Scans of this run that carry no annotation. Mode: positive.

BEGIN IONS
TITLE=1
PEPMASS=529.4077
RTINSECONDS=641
527.404 66
527.215 59
526.190 59
450.973 72
446.764 66
362.187 59
324.814 44
314.278 62
253.977 100
161.063 44
END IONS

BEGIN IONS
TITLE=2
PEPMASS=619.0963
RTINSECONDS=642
619.099 100
602.696 5
597.384 4
570.629 5
244.167 6
153.037 4
119.084 5
117.096 6
108.084 4
99.076 4
END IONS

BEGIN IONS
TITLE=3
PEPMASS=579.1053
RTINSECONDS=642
565.071 32
564.075 24
562.283 27
561.281 100
475.013 22
461.240 22
359.033 34
239.095 20
167.054 27
149.045 27
END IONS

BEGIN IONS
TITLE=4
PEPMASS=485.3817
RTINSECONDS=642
485.382 100
483.359 5
424.196 4
421.658 11
407.766 4
328.027 7
281.897 4
259.957 5
177.053 4
END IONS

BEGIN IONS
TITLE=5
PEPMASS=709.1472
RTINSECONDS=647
709.152 100
692.138 13
567.432 9
541.949 9
443.256 10
372.368 14
311.118 11
191.058 10
177.113 11
140.083 11
END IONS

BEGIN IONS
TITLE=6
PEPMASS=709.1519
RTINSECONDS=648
709.147 100
705.509 8
705.197 8
687.409 8
671.418 7
467.376 8
371.103 10
283.032 9
199.016 6
137.096 8
END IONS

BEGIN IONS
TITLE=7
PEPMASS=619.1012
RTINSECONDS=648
619.096 100
617.396 4
615.466 5
547.201 5
432.654 5
387.900 5
214.138 6
170.050 4
145.100 4
117.086 5
END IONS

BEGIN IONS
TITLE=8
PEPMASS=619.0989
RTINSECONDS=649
619.099 100
612.910 8
611.962 7
544.446 7
407.323 9
317.120 7
313.258 9
299.065 6
225.052 7
146.105 7
END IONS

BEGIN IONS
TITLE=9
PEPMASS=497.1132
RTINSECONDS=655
497.114 100
481.404 9
431.081 11
423.361 11
344.998 10
299.084 15
262.995 11
257.106 11
225.042 9
100.046 10
END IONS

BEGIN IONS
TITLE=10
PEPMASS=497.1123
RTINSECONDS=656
497.113 100
495.304 5
494.384 4
471.076 7
453.329 5
299.065 5
293.235 5
244.032 6
237.009 5
183.057 5
END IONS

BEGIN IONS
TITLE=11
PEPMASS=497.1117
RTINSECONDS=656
497.112 100
495.342 20
447.241 8
436.822 10
408.354 10
335.968 7
301.057 12
225.026 8
202.858 11
166.127 11
END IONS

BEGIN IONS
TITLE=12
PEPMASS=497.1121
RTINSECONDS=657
497.117 100
494.190 8
469.100 6
467.382 8
431.713 6
415.366 9
362.026 7
337.249 5
308.166 5
168.036 15
END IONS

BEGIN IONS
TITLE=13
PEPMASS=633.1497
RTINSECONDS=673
633.151 100
459.552 7
431.098 7
373.097 14
356.069 8
355.077 10
287.002 7
225.046 11
223.067 11
99.080 6
END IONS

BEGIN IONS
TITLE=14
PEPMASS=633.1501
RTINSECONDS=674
633.149 100
373.099 6
372.100 5
371.100 3
357.065 3
356.069 3
301.059 2
225.060 3
225.046 3
223.063 3
END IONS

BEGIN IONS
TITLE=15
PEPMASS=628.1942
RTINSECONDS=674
372.102 41
371.102 97
356.067 22
355.069 69
299.060 91
285.009 58
281.048 24
267.000 24
225.041 100
223.061 64
END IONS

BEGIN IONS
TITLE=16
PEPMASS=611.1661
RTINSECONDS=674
373.099 15
372.102 27
371.100 92
359.029 21
356.070 43
355.068 100
299.060 57
285.009 58
225.041 53
223.062 65
END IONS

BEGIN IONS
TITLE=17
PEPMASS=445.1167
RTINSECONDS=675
431.088 17
429.086 38
390.198 17
361.020 24
360.027 23
359.025 100
342.994 18
225.042 24
207.030 16
149.043 18
END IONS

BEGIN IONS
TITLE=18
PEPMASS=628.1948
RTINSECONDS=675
445.118 21
373.098 20
372.103 33
371.100 100
356.069 22
355.069 70
299.061 69
285.009 56
225.042 70
223.062 52
END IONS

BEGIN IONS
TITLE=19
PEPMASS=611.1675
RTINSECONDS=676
372.103 33
371.101 80
359.027 24
356.070 31
355.069 100
299.061 44
285.008 71
266.999 23
225.042 51
223.063 55
END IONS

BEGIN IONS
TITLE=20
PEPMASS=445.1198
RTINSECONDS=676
445.118 12
431.086 16
429.090 37
361.025 23
360.030 27
359.029 100
324.989 16
225.039 25
223.063 13
167.056 20
END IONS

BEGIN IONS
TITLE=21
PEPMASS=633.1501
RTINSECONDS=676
633.150 100
447.120 3
374.097 3
373.099 8
372.102 4
371.101 4
357.068 5
355.069 2
225.045 3
223.063 3
END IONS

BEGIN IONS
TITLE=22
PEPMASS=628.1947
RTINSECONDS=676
445.120 21
372.100 36
371.100 100
359.030 21
356.068 24
355.069 70
299.062 64
285.009 46
225.043 73
223.063 56
END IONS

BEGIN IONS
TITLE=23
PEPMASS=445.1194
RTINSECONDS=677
431.084 23
430.080 18
429.088 30
361.023 28
359.027 100
329.076 22
223.068 26
167.056 69
149.046 17
147.065 24
END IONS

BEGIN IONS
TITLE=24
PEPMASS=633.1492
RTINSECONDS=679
633.147 100
447.116 3
373.101 5
372.101 3
371.096 6
359.028 3
356.066 3
282.048 3
226.040 3
225.042 3
END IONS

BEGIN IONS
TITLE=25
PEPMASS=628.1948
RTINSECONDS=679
373.091 24
372.096 45
371.103 100
355.072 63
299.057 39
297.088 33
281.053 26
225.040 32
224.071 27
223.063 41
END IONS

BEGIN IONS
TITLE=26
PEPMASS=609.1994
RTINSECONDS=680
609.200 100
607.184 5
371.098 15
368.179 3
361.032 5
287.983 3
286.030 3
266.998 4
226.046 3
225.045 3
END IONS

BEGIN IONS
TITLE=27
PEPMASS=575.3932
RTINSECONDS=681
575.391 100
573.182 21
572.918 12
572.385 16
546.866 12
519.938 13
468.987 13
313.192 19
207.163 16
117.091 11
END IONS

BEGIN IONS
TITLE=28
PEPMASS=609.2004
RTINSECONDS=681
609.200 100
607.198 12
499.319 9
476.198 9
355.071 8
299.060 9
268.973 7
225.039 7
223.066 9
83.011 6
END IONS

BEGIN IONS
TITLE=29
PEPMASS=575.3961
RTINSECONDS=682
575.391 100
573.504 12
573.379 14
462.835 10
360.299 10
288.147 11
207.148 13
200.862 9
186.128 12
117.090 18
END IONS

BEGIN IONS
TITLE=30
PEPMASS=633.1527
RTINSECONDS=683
633.147 100
631.347 15
361.334 19
359.034 25
357.064 20
347.237 17
293.194 19
285.009 15
227.013 15
225.045 33
END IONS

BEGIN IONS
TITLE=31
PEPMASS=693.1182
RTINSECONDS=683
693.117 100
691.301 6
581.111 6
507.043 6
418.968 6
402.974 10
321.882 6
225.040 6
167.055 7
144.100 7
END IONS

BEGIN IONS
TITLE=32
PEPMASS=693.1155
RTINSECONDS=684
693.116 100
565.076 2
492.034 2
417.034 2
270.988 2
226.040 3
225.050 3
209.032 2
207.031 2
109.100 3
END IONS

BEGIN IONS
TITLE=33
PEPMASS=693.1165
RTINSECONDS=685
693.115 100
663.441 3
662.431 3
565.370 3
507.087 4
462.940 2
431.067 3
345.220 3
273.183 3
225.043 3
END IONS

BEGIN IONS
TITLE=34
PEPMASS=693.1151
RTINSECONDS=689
693.113 100
691.458 7
689.519 4
655.145 4
640.138 3
417.026 3
400.759 3
188.150 3
171.133 3
139.110 4
END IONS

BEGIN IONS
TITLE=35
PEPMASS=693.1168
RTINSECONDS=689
693.115 100
645.845 3
637.124 2
634.957 3
492.062 2
491.045 2
413.265 4
300.063 3
226.045 2
167.053 2
END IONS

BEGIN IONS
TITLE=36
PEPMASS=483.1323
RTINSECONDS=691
483.138 100
473.320 5
315.117 5
301.049 7
299.067 7
298.091 6
267.024 5
242.084 5
225.041 10
211.006 8
END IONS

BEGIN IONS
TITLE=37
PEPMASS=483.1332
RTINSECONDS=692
483.131 100
481.220 3
413.265 5
373.101 3
301.073 3
299.079 6
283.022 2
227.066 6
225.055 3
195.794 8
END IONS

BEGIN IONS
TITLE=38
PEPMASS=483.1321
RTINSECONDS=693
483.130 100
449.672 7
413.283 6
313.289 6
302.058 9
300.072 10
227.041 15
226.060 6
191.995 8
109.101 6
END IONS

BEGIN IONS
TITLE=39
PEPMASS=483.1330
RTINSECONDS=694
483.132 100
442.750 10
356.135 12
328.882 7
304.024 9
272.859 8
223.061 6
END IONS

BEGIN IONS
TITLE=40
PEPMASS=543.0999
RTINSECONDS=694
543.104 100
487.195 7
396.997 8
228.044 7
227.057 10
227.038 7
224.065 10
223.060 8
209.028 13
115.113 10
END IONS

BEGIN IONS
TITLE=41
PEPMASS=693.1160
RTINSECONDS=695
693.114 100
691.471 18
691.238 7
505.324 6
431.828 7
402.977 5
371.084 5
356.049 5
346.968 5
223.063 7
END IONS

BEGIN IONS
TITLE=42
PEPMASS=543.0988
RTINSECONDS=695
543.100 100
513.705 7
301.060 18
299.056 8
227.052 6
225.056 9
223.062 10
216.005 6
146.088 6
112.016 10
END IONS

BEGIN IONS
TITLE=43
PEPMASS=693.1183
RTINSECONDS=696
693.118 100
691.442 10
690.937 9
690.459 11
689.929 10
417.033 10
415.023 17
299.069 9
187.095 11
143.080 9
END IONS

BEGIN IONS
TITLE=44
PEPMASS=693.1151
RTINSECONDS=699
693.113 100
691.467 12
691.138 17
690.487 21
517.411 11
480.142 12
359.047 11
328.682 16
239.095 11
184.899 14
END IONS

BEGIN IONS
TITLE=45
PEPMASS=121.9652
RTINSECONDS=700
121.966 100
98.024 16
96.041 5
END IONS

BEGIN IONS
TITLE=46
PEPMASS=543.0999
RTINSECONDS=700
543.096 100
541.240 8
506.105 11
457.283 10
301.057 11
282.058 9
226.038 9
225.035 9
209.027 8
80.948 11
END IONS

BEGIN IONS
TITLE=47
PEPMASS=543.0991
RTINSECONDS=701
543.100 100
539.861 4
314.917 3
301.053 3
250.020 3
225.062 6
225.042 4
223.060 8
176.136 3
100.112 3
END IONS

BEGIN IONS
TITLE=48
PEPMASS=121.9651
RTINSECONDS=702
121.966 100
116.973 6
113.960 7
98.939 6
END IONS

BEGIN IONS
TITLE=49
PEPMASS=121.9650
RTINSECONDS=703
121.964 100
95.053 5
80.938 3
END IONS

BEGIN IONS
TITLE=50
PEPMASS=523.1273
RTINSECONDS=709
523.123 100
509.586 4
466.547 4
394.652 4
380.263 4
356.078 4
355.051 4
344.209 4
311.148 5
270.287 4
END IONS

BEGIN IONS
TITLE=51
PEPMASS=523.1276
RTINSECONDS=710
523.129 100
419.933 2
401.000 2
381.015 2
299.161 2
299.064 2
296.923 2
242.845 2
225.047 2
223.062 2
END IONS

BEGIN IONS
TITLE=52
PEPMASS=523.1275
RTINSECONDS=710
523.130 100
517.799 2
472.343 3
299.062 5
289.020 3
285.043 2
184.063 3
147.064 2
117.093 3
80.946 2
END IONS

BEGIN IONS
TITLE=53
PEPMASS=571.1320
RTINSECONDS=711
571.132 100
544.096 2
543.129 2
543.094 7
529.991 1
505.107 2
417.036 1
329.195 1
302.057 2
185.124 1
END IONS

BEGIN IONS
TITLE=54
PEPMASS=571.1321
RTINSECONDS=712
571.131 100
546.096 1
545.104 1
544.099 2
543.096 5
506.111 1
505.103 3
474.355 1
301.059 2
300.057 2
END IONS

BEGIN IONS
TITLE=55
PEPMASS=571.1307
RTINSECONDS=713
571.131 100
569.171 3
545.093 2
544.095 3
543.107 5
506.121 2
505.108 5
229.163 3
209.022 2
193.141 2
END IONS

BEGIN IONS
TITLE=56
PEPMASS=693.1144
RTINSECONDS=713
693.114 100
690.461 12
644.677 12
302.189 18
265.018 13
215.142 13
213.163 12
205.142 14
200.120 12
87.978 12
END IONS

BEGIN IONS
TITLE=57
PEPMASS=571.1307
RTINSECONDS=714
571.129 100
568.197 6
399.965 7
329.182 6
301.067 11
299.062 6
240.093 6
184.893 6
174.160 6
156.094 6
END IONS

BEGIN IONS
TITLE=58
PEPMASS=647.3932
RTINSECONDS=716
647.387 100
645.468 5
516.918 3
444.833 4
433.871 4
289.169 4
280.809 4
229.163 3
138.905 4
120.086 4
END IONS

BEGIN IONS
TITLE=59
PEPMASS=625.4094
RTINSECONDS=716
623.228 11
370.953 12
282.728 12
281.101 12
247.934 11
214.120 12
190.894 11
153.090 11
119.084 100
95.049 13
END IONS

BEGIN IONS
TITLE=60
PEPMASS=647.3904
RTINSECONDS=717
647.389 100
645.469 23
645.411 7
645.364 4
645.168 5
644.993 4
589.406 4
522.363 4
447.707 5
395.840 4
END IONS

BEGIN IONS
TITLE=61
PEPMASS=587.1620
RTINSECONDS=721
587.162 100
521.154 18
505.101 14
357.073 11
285.007 12
284.057 22
272.981 15
227.057 11
181.127 10
168.038 11
END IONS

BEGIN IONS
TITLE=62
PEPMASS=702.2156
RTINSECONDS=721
445.121 56
429.086 50
372.109 43
371.102 100
355.069 49
299.061 80
297.078 49
285.008 58
225.044 74
223.062 50
END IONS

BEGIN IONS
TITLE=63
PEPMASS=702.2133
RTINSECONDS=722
445.118 42
429.091 35
372.101 42
371.101 100
359.028 45
355.069 98
299.062 80
285.008 57
225.043 94
223.063 73
END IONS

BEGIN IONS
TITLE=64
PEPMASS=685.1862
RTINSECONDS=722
445.120 37
429.087 63
371.101 77
359.027 71
355.068 100
299.062 60
285.009 63
266.998 28
225.043 74
223.063 68
END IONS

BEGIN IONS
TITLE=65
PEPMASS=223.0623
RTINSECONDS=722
223.062 100
210.007 12
209.015 14
208.994 8
207.029 66
190.999 11
180.975 7
164.985 9
159.941 8
97.064 7
END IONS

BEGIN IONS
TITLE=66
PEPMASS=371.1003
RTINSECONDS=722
357.067 20
356.074 44
355.068 100
303.022 22
299.067 21
285.008 52
260.030 77
225.040 33
223.064 29
149.043 21
END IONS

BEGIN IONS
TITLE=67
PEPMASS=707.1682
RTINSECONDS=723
707.168 100
447.118 3
431.085 2
373.099 5
372.102 3
371.100 4
355.067 2
299.062 3
225.042 4
223.063 3
END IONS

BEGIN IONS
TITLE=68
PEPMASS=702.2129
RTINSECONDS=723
445.119 37
429.086 26
372.101 33
371.101 100
359.029 41
355.068 71
299.061 77
285.009 49
225.043 62
223.063 44
END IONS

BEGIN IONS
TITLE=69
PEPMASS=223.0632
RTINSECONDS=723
223.062 100
210.993 8
209.012 33
208.035 8
207.037 27
200.970 10
198.982 16
182.959 11
159.941 7
151.023 10
END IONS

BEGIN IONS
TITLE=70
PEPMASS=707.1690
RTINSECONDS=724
707.169 100
447.118 2
446.122 3
374.102 2
373.098 3
371.104 2
357.069 2
299.057 3
225.044 2
223.065 2
END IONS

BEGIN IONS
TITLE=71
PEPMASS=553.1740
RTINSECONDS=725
553.177 100
551.453 3
550.627 8
538.494 3
527.350 4
526.989 3
292.111 3
273.092 3
265.016 2
184.892 3
END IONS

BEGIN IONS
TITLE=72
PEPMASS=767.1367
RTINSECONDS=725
767.138 100
764.244 6
731.151 6
580.100 9
491.054 6
419.003 9
345.986 10
227.041 6
227.021 8
147.063 7
END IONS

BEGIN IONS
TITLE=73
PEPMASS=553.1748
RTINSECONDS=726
553.170 100
551.268 9
550.631 24
533.488 7
524.040 6
275.909 6
226.043 8
219.175 7
218.967 7
125.040 6
END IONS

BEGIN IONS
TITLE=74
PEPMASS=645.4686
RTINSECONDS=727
645.470 100
641.161 10
573.470 8
547.711 10
442.296 9
409.254 9
333.213 24
313.272 9
171.117 9
81.031 8
END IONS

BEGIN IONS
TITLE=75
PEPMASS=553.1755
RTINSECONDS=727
553.173 100
551.626 15
550.636 23
527.984 11
519.002 12
432.296 11
431.096 12
213.900 12
164.898 11
133.983 15
END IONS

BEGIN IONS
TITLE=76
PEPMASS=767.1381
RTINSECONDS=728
767.140 100
757.226 3
709.167 4
581.108 3
580.102 4
564.076 3
443.820 3
418.998 3
223.063 4
175.139 3
END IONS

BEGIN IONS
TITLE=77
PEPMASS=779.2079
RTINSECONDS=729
779.207 100
446.120 15
429.085 15
373.101 33
371.101 30
359.028 28
355.067 35
301.064 27
300.063 28
299.062 17
END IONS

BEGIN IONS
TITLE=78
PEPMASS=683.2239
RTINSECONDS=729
683.221 100
681.201 3
668.171 3
320.253 3
299.061 3
297.170 4
197.079 3
171.118 3
168.036 3
87.042 3
END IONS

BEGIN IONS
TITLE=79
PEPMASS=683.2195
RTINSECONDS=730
683.222 100
681.540 8
681.205 14
680.313 8
543.096 8
495.266 8
459.289 9
441.296 10
215.999 13
137.092 8
END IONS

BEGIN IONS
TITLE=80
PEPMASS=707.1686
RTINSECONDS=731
707.168 100
705.415 11
430.086 9
373.096 15
372.108 9
303.061 10
282.049 15
248.170 13
222.047 10
117.089 11
END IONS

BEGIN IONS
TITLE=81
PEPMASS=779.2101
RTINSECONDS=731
779.206 100
447.112 9
445.114 8
373.104 8
372.107 14
371.101 25
356.072 10
355.067 9
301.060 6
299.063 17
END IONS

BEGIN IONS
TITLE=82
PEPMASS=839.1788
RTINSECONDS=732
839.176 100
837.203 23
836.215 18
445.119 21
372.104 20
371.096 29
355.067 26
299.064 60
225.036 26
223.059 21
END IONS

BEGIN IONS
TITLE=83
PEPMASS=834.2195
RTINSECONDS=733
834.217 36
429.094 51
372.104 37
371.100 59
359.030 34
355.066 33
299.064 84
285.010 36
225.044 100
223.069 34
END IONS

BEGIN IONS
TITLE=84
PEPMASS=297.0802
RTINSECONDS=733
284.054 22
283.031 52
282.997 22
281.045 56
266.999 100
265.010 51
234.902 26
225.045 38
165.123 32
151.999 26
END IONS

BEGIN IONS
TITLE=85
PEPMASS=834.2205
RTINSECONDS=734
447.108 31
371.101 100
359.029 41
355.070 83
299.059 55
285.006 42
281.053 31
266.997 42
225.041 49
223.066 39
END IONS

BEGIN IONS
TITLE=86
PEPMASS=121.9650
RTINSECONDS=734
122.082 11
121.964 100
121.087 5
END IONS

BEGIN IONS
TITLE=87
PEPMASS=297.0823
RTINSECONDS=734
284.025 31
283.028 100
282.047 26
281.049 53
267.999 22
266.997 58
265.040 30
234.974 24
226.041 19
225.044 24
END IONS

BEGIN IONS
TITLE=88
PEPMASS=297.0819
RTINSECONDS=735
297.085 40
284.034 37
283.023 90
282.045 31
271.996 32
268.000 69
267.007 35
265.017 39
225.038 100
193.987 27
END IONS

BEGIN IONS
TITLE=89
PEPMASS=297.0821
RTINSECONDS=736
283.033 75
281.054 100
267.997 28
266.993 76
266.021 17
265.021 30
259.081 18
227.024 17
225.040 78
207.032 21
END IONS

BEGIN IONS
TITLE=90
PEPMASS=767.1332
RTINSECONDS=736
767.134 100
765.533 4
764.552 4
763.527 5
476.034 6
420.990 7
355.061 4
233.184 5
225.045 5
209.013 6
END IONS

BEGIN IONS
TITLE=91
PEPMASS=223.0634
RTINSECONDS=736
209.012 79
208.036 44
201.971 62
200.974 38
195.008 62
190.998 100
180.081 40
164.985 35
163.145 67
155.974 48
END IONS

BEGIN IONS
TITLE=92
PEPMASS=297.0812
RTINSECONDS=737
284.027 14
283.030 100
281.054 45
268.994 14
266.996 59
265.038 14
265.015 30
228.996 16
225.044 53
207.041 12
END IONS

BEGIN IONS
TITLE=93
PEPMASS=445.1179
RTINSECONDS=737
443.316 23
431.093 28
429.087 100
361.028 27
360.027 65
359.026 92
225.039 89
167.056 38
165.080 28
149.044 38
END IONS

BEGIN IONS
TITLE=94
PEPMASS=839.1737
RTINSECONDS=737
839.180 100
836.206 20
780.204 23
372.103 20
371.106 36
356.065 26
355.073 23
301.062 23
299.061 26
285.009 23
END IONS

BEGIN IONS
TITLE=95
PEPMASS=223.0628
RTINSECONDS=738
223.060 100
209.007 36
208.095 53
190.998 30
178.962 26
177.954 36
155.975 50
153.962 30
142.961 38
137.962 33
END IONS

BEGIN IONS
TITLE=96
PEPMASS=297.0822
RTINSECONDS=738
283.061 24
283.030 100
282.053 30
281.050 40
268.991 33
267.000 70
265.018 55
248.988 22
225.042 39
205.022 36
END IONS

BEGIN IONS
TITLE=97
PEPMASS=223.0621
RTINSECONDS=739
223.065 73
209.021 20
208.992 20
207.029 39
200.971 100
195.996 18
156.984 20
155.979 20
151.042 23
121.043 25
END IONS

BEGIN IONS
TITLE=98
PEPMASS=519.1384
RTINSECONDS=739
503.107 13
416.030 17
415.034 23
344.976 11
300.061 19
299.058 100
281.050 15
225.042 19
223.069 15
149.050 14
END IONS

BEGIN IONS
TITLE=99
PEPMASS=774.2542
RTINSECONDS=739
445.117 33
373.103 29
372.101 58
371.101 100
359.027 37
355.068 99
299.063 91
285.010 68
225.041 58
223.063 45
END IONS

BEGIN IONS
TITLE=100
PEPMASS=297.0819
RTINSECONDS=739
284.033 23
283.029 70
282.054 16
281.051 46
270.000 15
266.998 54
248.985 65
227.033 19
225.039 100
214.987 13
END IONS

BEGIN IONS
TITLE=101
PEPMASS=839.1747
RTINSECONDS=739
839.168 100
779.215 19
373.102 16
372.111 16
371.101 35
357.068 24
356.070 27
355.065 22
299.061 39
225.051 21
END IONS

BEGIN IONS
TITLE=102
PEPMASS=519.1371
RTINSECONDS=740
503.104 27
417.043 14
415.029 16
346.976 13
301.054 17
300.062 26
299.061 100
225.048 20
167.054 38
149.041 29
END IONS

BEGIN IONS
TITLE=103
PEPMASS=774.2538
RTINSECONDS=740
445.121 42
372.101 26
371.100 100
359.027 30
355.070 90
300.065 23
299.061 61
285.013 49
225.043 53
223.062 28
END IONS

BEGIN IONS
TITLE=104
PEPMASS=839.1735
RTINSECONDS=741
839.178 100
780.214 20
447.118 36
446.121 17
371.100 28
359.029 20
356.070 19
355.071 23
299.062 25
223.060 21
END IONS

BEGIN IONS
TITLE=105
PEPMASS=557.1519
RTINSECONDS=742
557.151 100
431.087 6
373.093 5
371.101 4
358.068 4
357.066 5
302.055 3
301.063 5
299.082 4
225.045 5
END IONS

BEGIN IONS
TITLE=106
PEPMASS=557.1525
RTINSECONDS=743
557.151 100
447.115 5
373.105 6
371.101 3
357.062 4
301.065 4
299.065 3
239.093 4
226.042 3
225.042 5
END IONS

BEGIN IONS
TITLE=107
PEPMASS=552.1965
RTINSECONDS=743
372.102 52
371.103 100
355.069 60
299.061 46
285.005 32
266.997 48
239.092 52
225.044 36
223.062 61
207.033 29
END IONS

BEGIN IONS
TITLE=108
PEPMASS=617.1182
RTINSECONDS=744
617.119 100
301.072 5
300.079 5
299.078 12
283.051 5
281.049 5
226.041 7
225.057 11
224.061 7
223.061 9
END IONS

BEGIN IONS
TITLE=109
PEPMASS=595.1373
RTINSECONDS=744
356.067 22
355.069 49
301.057 26
300.061 44
299.060 100
297.084 48
285.010 27
283.032 21
225.043 90
223.064 40
END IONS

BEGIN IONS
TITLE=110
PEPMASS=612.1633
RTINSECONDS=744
357.065 24
356.074 37
355.069 71
300.061 45
299.061 100
297.079 56
281.048 27
226.049 22
225.044 62
223.062 38
END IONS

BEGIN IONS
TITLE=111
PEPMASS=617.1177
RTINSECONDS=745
617.118 100
357.068 10
356.074 3
355.070 5
300.062 3
299.073 6
298.081 4
297.082 4
225.056 4
225.047 3
END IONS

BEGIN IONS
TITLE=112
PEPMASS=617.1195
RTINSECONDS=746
617.119 100
357.067 7
302.063 3
301.056 7
300.062 6
299.078 8
297.080 5
284.038 5
225.040 5
224.062 5
END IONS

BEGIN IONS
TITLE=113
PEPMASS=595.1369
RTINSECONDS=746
356.069 23
355.071 66
300.057 46
299.058 100
297.081 35
285.011 36
281.048 20
226.049 26
225.044 85
223.058 28
END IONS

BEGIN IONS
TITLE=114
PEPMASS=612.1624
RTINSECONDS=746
357.064 29
355.069 86
300.063 38
299.062 100
297.085 42
285.006 31
281.050 34
226.043 31
225.043 93
223.062 50
END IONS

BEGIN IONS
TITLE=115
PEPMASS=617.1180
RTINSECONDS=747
617.117 100
597.137 5
357.066 9
356.071 7
301.058 7
299.064 8
298.080 6
297.080 7
225.062 5
223.065 7
END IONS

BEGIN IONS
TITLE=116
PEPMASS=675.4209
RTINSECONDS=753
675.421 100
672.563 4
671.537 6
493.255 4
487.319 5
445.719 4
400.732 6
299.060 6
117.094 4
91.059 5
END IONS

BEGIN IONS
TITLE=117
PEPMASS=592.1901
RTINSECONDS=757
577.152 43
576.175 58
575.166 97
300.063 55
299.072 62
226.041 49
225.041 84
223.063 100
209.018 43
150.049 40
END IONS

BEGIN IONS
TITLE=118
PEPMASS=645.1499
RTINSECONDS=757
645.149 100
617.118 20
357.068 16
356.069 7
355.068 18
301.058 8
299.063 11
287.010 10
265.027 7
221.085 7
END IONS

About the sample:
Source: Citrus sinensis
Mass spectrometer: maXis 4G
Sample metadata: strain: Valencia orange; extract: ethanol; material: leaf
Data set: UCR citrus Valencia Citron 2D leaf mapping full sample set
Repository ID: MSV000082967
